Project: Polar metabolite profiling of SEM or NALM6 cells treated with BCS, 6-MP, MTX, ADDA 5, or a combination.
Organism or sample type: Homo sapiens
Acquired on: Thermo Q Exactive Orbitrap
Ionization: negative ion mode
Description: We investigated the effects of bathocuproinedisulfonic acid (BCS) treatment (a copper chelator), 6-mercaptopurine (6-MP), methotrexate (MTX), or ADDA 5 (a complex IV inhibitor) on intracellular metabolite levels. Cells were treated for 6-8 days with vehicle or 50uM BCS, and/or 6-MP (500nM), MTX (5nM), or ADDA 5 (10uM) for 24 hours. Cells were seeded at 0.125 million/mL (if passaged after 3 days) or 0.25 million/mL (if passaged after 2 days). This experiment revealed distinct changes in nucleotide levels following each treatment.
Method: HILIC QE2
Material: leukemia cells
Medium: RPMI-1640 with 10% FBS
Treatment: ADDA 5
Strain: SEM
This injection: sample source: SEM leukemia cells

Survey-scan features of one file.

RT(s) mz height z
350 335.016 1.1e6 -
350 379.978 9.0e5 -
350 310.986 5.5e5 -
350 263.992 3.0e5 -
350 257.931 8.5e5 -
352 274.000 1.8e6 -
352 173.027 6.1e5 -
352 197.007 5.3e5 -
352 227.013 4.8e5 -
353 213.982 9.9e5 -
355 304.978 3.4e6 1
355 154.998 3.3e6 -
355 380.985 3.1e6 -
355 301.011 2.9e6 1
355 398.956 2.9e6 -
355 426.937 2.8e6 -
355 182.010 2.8e6 -
355 492.932 2.7e6 -
355 153.992 2.5e6 -
355 321.984 2.5e6 -
355 167.006 2.3e6 -
355 413.084 2.3e6 -
355 272.002 2.2e6 -
355 625.950 2.1e6 1
355 226.009 2.1e6 -
355 274.000 1.8e6 -
355 641.945 1.6e6 -
355 246.023 1.3e6 -
355 310.977 1.2e6 -
355 230.009 1.2e6 -
355 235.977 1.1e6 -
355 410.959 1.1e6 -
355 350.009 1.1e6 -
355 257.955 9.9e5 -
355 258.998 9.1e5 -
355 436.045 8.2e5 -
355 416.947 8.0e5 -
355 257.947 7.5e5 -
355 214.010 6.8e5 -
355 245.030 6.5e5 -
355 234.977 6.4e5 -
355 291.974 6.2e5 -
355 258.024 6.1e5 -
355 283.264 5.9e5 -
355 368.009 5.8e5 -
355 321.001 5.4e5 -
355 111.992 5.0e5 -
355 288.974 4.9e5 -
355 306.019 4.8e5 -
355 339.083 4.5e5 -
355 333.042 2.9e5 -
356 396.933 4.5e5 -
356 286.971 2.7e5 -
356 259.872 2.4e5 -
359 642.948 2.4e5 -
359 335.016 3.6e6 1
359 394.930 3.6e6 -
359 379.978 3.5e6 -
359 307.000 3.2e6 -
359 321.985 3.0e6 -
359 391.033 2.5e6 -
359 367.006 2.5e6 -
359 246.023 2.3e6 -
359 398.967 2.1e6 -
359 394.750 1.9e6 -
359 394.764 1.5e6 -
359 378.970 1.4e6 -
359 351.011 1.2e6 1
359 270.042 1.2e6 -
359 306.961 1.1e6 -
359 382.966 1.1e6 -
359 390.037 8.7e5 -
359 593.981 8.0e5 -
359 244.007 7.5e5 -
359 255.233 6.9e5 -
359 458.902 6.9e5 -
359 294.993 6.5e5 -
359 306.838 6.4e5 -
359 306.847 6.1e5 -
359 278.998 6.0e5 -
359 309.993 5.1e5 -
359 426.954 5.1e5 -
359 257.868 5.0e5 -
359 364.062 4.5e5 -
359 289.982 4.4e5 -
359 246.006 4.4e5 -
359 406.992 3.6e5 -
359 382.982 3.6e5 -
359 425.003 3.2e5 -
359 292.965 3.1e5 -
359 369.002 3.1e5 -
359 372.959 3.1e5 -
359 288.917 2.9e5 -
359 427.939 2.7e5 -
362 244.974 1.3e6 -
362 228.979 1.2e6 -
362 304.978 1.1e6 1
362 257.959 6.3e5 -
362 258.008 4.4e5 -
362 271.035 3.4e5 -
362 215.988 3.2e5 -
362 257.951 3.0e5 -
362 310.987 2.1e5 -
362 257.936 2.1e5 -
363 367.007 2.1e6 -
363 594.978 1.4e6 -
363 395.174 1.3e6 -
363 379.978 1.1e6 -
363 258.091 9.6e5 -
363 398.956 8.6e5 -
363 261.216 5.5e5 -
363 283.264 5.0e5 -
363 257.869 4.4e5 -
363 306.956 2.5e5 -
364 106.997 1.4e6 -
365 243.990 1.2e6 -
365 135.058 2.8e5 -
365 292.964 2.8e5 -
366 245.972 2.4e6 -
366 277.943 1.4e6 1
366 641.945 1.0e6 -
366 410.959 6.3e5 -
366 277.995 3.7e5 -
367 245.015 3.5e6 1
367 200.018 3.2e6 1
367 205.987 3.1e6 -
367 164.990 2.7e6 -
367 199.010 2.5e6 -
367 308.990 2.3e6 -
367 167.006 2.2e6 -
367 182.010 1.9e6 -
367 198.015 1.8e6 -
367 107.992 1.3e6 -
367 394.759 1.3e6 -
367 274.980 1.3e6 -
367 172.024 1.2e6 -
367 154.986 1.1e6 -
367 257.873 1.0e6 1
367 258.094 8.8e5 -
367 277.009 8.6e5 -
367 215.995 8.0e5 -
367 305.970 7.7e5 -
367 226.009 7.2e5 -
367 277.975 6.9e5 -
367 395.995 6.7e5 -
367 246.006 5.7e5 -
367 256.974 5.5e5 -
367 189.992 5.1e5 -
367 395.022 5.0e5 -
367 184.024 4.8e5 -
367 198.002 4.6e5 -
367 214.988 4.2e5 -
367 78.905 4.0e5 -
367 174.003 3.7e5 -
367 257.955 3.5e5 -
367 258.012 3.1e5 -
367 289.029 2.9e5 -
367 241.021 2.8e5 -
367 233.977 2.8e5 -
367 150.003 2.6e5 -
367 226.019 2.2e5 -
367 242.176 2.1e5 -
368 99.009 3.0e6 -
368 183.000 1.0e6 -
368 213.982 9.9e5 -
368 185.987 2.3e5 -
369 258.004 3.1e5 -
369 586.992 3.5e6 -
369 379.978 2.5e6 -
369 390.037 2.2e6 -
369 139.006 2.1e6 -
369 154.964 1.7e6 -
369 594.978 1.5e6 -
369 426.937 1.4e6 -
369 398.955 1.3e6 -
369 152.986 8.7e5 -
369 226.997 8.5e5 -
369 243.990 8.3e5 -
369 245.030 8.1e5 -
369 378.970 7.9e5 -
369 154.997 7.4e5 -
369 153.990 6.8e5 -
369 257.870 6.4e5 -
369 153.992 6.2e5 -
369 286.919 6.2e5 -
369 246.024 6.1e5 -
369 229.959 5.5e5 -
369 321.001 5.3e5 -
369 382.966 4.8e5 -
369 76.748 4.7e5 -
369 152.036 4.5e5 -
369 382.981 4.2e5 -
369 153.947 4.1e5 -
369 310.977 4.1e5 -
369 178.993 4.0e5 -
369 167.989 3.8e5 -
369 229.083 3.6e5 -
369 396.173 3.5e5 -
369 588.991 3.5e5 -
369 109.042 3.4e5 -
369 364.062 3.1e5 -
369 200.014 3.0e5 -
369 259.045 2.9e5 -
369 244.007 2.8e5 -
369 261.966 2.6e5 -
369 395.756 2.6e5 -
369 257.939 2.6e5 -
369 348.996 2.5e5 -
369 289.037 2.5e5 -
369 247.011 2.4e5 -
369 232.007 2.1e5 -
369 258.020 1.9e5 -
371 335.017 3.6e6 1
371 269.039 3.5e6 1
371 367.006 3.3e6 1
371 217.021 3.3e6 -
371 351.012 2.4e6 1
371 812.923 1.9e6 1
371 87.885 1.8e6 -
371 153.993 1.4e6 1
371 94.981 1.1e6 -
371 212.984 1.1e6 -
371 625.951 1.1e6 1
371 245.039 1.0e6 -
371 126.987 9.6e5 -
371 135.031 9.3e5 -
371 255.233 9.2e5 -
371 776.962 8.9e5 -
371 208.986 8.3e5 -
371 283.264 8.0e5 -
371 258.090 7.9e5 -
371 151.995 7.2e5 -
371 301.011 6.6e5 -
371 413.084 6.6e5 1
371 436.045 6.6e5 -
371 87.884 6.6e5 -
371 87.997 5.9e5 -
371 257.875 5.8e5 -
371 373.022 5.8e5 -
371 127.005 5.5e5 -
371 366.987 5.0e5 -
371 199.023 4.6e5 -
371 177.041 4.5e5 -
371 123.010 4.3e5 -
371 139.987 3.9e5 -
371 214.120 3.7e5 -
371 161.037 3.2e5 -
371 168.047 2.9e5 -
371 157.124 2.8e5 -
371 87.995 2.7e5 -
371 460.961 2.6e5 -
371 261.948 2.2e5 -
372 365.975 2.0e5 -
372 145.015 2.7e6 -
372 89.024 2.0e6 -
372 153.994 1.0e6 -
372 587.995 7.5e5 -
372 408.047 6.2e5 -
372 209.031 6.1e5 -
372 115.005 5.3e5 -
372 75.009 5.1e5 -
372 198.987 4.2e5 -
372 228.994 3.4e5 -
372 291.974 2.9e5 -
372 261.061 2.5e5 -
372 258.007 2.2e5 -
374 233.031 3.2e6 -
374 272.002 2.9e6 -
374 316.040 2.6e5 -
374 110.026 2.3e5 -
375 243.989 2.3e6 -
375 165.998 1.9e6 -
377 351.012 2.6e6 -
377 245.971 2.4e6 -
377 347.026 2.3e6 1
377 229.016 1.6e6 -
377 277.943 1.6e6 -
377 555.021 1.2e6 1
377 175.026 1.1e6 -
377 394.753 9.8e5 -
377 128.037 8.9e5 -
377 126.987 8.0e5 -
377 364.052 5.8e5 -
377 137.037 5.6e5 -
377 151.995 5.3e5 -
377 154.059 3.8e5 -
377 199.991 2.3e5 -
378 226.997 3.6e6 -
378 87.009 3.3e6 -
378 233.031 3.3e6 -
378 380.986 3.2e6 1
378 409.043 2.1e6 1
378 383.047 2.0e6 -
378 390.037 1.4e6 -
378 537.009 7.7e5 -
378 154.015 6.7e5 -
378 245.030 6.1e5 -
378 229.977 4.2e5 -
380 165.041 1.4e6 -
380 212.076 5.3e5 -
381 257.995 8.8e5 -
381 257.993 5.3e5 -
381 230.982 3.0e5 -
381 278.983 8.0e5 -
381 307.004 5.8e5 -
381 244.974 4.6e5 -
381 336.020 4.5e5 -
381 230.009 4.4e5 -
381 243.990 4.4e5 -
381 257.872 4.0e5 -
381 333.042 2.0e5 -
383 350.975 3.1e6 -
383 136.042 5.5e5 -
383 234.034 3.7e5 -
383 365.037 3.4e5 -
384 101.025 1.4e6 -
384 226.997 9.0e5 -
384 115.005 4.3e5 -
384 96.960 2.5e5 -
384 117.021 2.4e5 -
386 106.042 2.8e6 -
386 91.030 5.0e5 -
387 395.945 3.1e5 -
387 306.967 2.1e5 -
387 276.987 3.3e6 -
387 126.987 6.7e5 -
387 258.977 4.5e5 -
389 350.975 3.6e6 1
389 83.025 1.2e6 -
389 229.959 2.6e5 -
389 107.992 2.4e5 -
389 137.106 2.1e5 -
390 555.021 1.6e6 -
390 380.986 1.1e6 -
390 537.009 8.1e5 -
390 231.990 5.0e5 -
390 492.932 2.8e5 -
390 245.015 2.9e6 -
390 335.017 2.8e6 -
390 269.039 2.5e6 -
390 351.012 1.6e6 -
390 367.006 1.4e6 -
390 426.937 8.9e5 1
390 245.971 8.0e5 1
390 379.978 6.5e5 -
390 255.233 4.5e5 -
391 625.950 6.8e5 1
391 641.945 4.3e5 -
391 587.996 3.9e5 -
391 410.960 3.7e5 -
391 330.047 2.9e5 -
393 233.031 3.7e6 -
393 380.986 2.5e6 1
393 226.997 2.1e6 -
393 106.997 1.9e6 -
393 383.047 1.5e6 -
393 109.042 1.4e6 -
393 228.994 7.5e5 -
393 132.058 7.1e5 -
393 395.000 5.7e5 -
393 124.053 4.7e5 -
393 123.058 3.6e5 -
393 401.058 3.4e5 -
393 136.053 3.4e5 -
393 321.984 3.2e5 -
393 118.043 2.8e5 -
393 121.042 2.3e5 -
394 350.976 1.6e6 -
394 98.025 4.1e5 -
394 273.006 2.8e5 -
394 135.058 2.3e5 -
394 196.980 2.2e5 -
396 395.171 4.6e5 -
396 394.752 2.8e5 -
396 555.021 2.9e6 1
396 276.987 2.7e6 -
396 260.993 2.6e6 -
396 586.993 1.4e6 -
396 390.037 1.0e6 -
396 436.046 6.7e5 1
396 347.026 5.7e5 -
396 261.010 5.3e5 -
396 230.009 5.2e5 -
396 594.979 4.9e5 -
396 122.026 3.6e5 -
396 368.010 3.4e5 -
396 152.036 3.3e5 -
396 231.983 3.2e5 -
396 234.034 3.1e5 -
396 227.005 2.7e5 -
396 242.982 2.5e5 -
396 364.062 2.3e5 -
396 321.001 2.3e5 -
396 233.982 2.0e5 -
396 271.035 2.0e5 -
396 233.016 1.9e5 -
397 409.043 1.8e6 1
397 537.009 9.5e5 1
397 413.084 3.6e5 1
397 111.010 3.1e6 -
